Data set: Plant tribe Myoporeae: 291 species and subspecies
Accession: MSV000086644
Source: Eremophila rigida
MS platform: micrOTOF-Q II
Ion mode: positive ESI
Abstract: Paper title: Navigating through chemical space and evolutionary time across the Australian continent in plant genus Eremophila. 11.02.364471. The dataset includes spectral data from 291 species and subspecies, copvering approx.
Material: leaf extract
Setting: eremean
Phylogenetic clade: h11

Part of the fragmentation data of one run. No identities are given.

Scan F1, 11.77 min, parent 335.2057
m/z,I(rel)
243.1359,14
231.1413,52
219.1959,12
219.1386,33
215.1090,16
213.1248,71
205.1228,23
191.1077,100
189.0900,27
177.0923,54
173.0933,14
171.0840,15
163.0740,13
159.0799,15
151.0771,40
137.0598,17
99.0793,36
95.0861,14

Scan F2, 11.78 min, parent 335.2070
m/z,I(rel)
232.1375,16
231.1359,58
219.1384,51
215.1064,13
213.1279,79
205.1192,25
201.1288,13
192.1106,15
191.1058,100
189.0912,38
177.0900,81
171.0793,33
159.0806,21
151.0745,70
145.1013,13
137.0608,19
99.0809,27
69.0694,18

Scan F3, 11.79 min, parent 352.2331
m/z,I(rel)
289.2184,11
245.1558,12
231.1393,44
220.1421,12
219.1395,56
217.1259,9
215.1056,14
214.1328,10
213.1268,57
205.1209,10
192.1107,13
191.1062,100
189.0922,11
178.0933,9
177.0900,59
151.0754,36
127.1143,10
99.0812,25

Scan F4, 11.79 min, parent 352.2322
m/z,I(rel)
317.2123,12
299.1960,16
231.1368,50
220.1420,14
219.1376,79
215.1059,13
213.1258,55
205.1233,16
192.1065,18
191.1067,100
189.0887,23
177.0898,96
171.0812,14
151.0761,37
137.0631,12
127.1086,20
99.0817,20
69.0693,15

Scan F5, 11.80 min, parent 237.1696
m/z,I(rel)
161.1322,98
159.1160,34
149.1341,34
147.1170,25
135.1152,50
133.1003,33
123.1188,19
121.1015,50
119.0857,90
109.1007,41
107.0855,89
105.0693,100
95.0866,58
93.0690,62
91.0552,31
81.0700,41
79.0545,24
69.0692,34

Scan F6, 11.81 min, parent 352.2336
m/z,I(rel)
317.2050,19
299.2008,11
289.2130,19
243.1398,18
231.1382,53
219.1383,79
215.1021,14
214.1315,10
213.1267,57
205.1223,22
192.1091,16
191.1077,100
189.0944,18
177.0919,66
151.0740,50
137.0598,18
127.1133,17
99.0792,27

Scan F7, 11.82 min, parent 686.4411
m/z,I(rel)
352.3305,5
352.2476,27
336.2220,17
335.2212,76
319.2297,8
318.2157,20
317.2083,100
301.2169,6
299.2506,5
299.1936,10
219.1375,25
205.1352,4
191.1239,7
177.0869,8
83.0614,6

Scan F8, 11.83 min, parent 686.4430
m/z,I(rel)
352.2434,30
337.7354,5
336.3243,6
336.2256,12
335.2214,51
318.2167,13
317.2098,100
299.1912,8
219.1862,6
219.1396,13

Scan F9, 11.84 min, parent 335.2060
m/z,I(rel)
243.1364,19
232.1417,16
231.1385,69
219.1356,52
213.1269,99
192.1086,20
191.1069,92
189.0901,38
178.0950,18
177.0900,100
173.0942,19
171.0813,24
159.0788,26
151.0742,62
137.0580,37
99.0798,21
95.0865,17
69.0692,20

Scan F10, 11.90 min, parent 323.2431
m/z,I(rel)
264.2604,10
263.2387,100
245.2291,14
179.1120,9
149.1292,11
139.0764,10
137.1473,9
133.1015,12
121.1026,12
121.0632,9
119.0836,17
109.1020,11
107.0844,18
95.0850,37
93.0673,15
85.0659,11
81.0720,19
69.0693,13

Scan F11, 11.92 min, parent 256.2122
m/z,I(rel)
203.1772,28
163.1460,45
161.1308,21
147.1165,45
133.1006,18
123.1178,22
121.1018,36
119.0844,33
109.0982,22
107.0862,100
105.0684,47
95.0861,44
93.0709,24
91.0529,17
85.0634,10
81.0695,27
79.0517,9
69.0709,14

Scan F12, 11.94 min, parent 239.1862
m/z,I(rel)
203.1805,31
163.1473,39
161.1313,29
147.1172,48
133.1016,17
123.1130,17
121.1014,37
119.0845,32
109.1023,38
108.0860,14
107.0849,100
105.0702,63
95.0865,44
93.0697,26
91.0538,27
81.0678,20
79.0517,14
69.0728,16
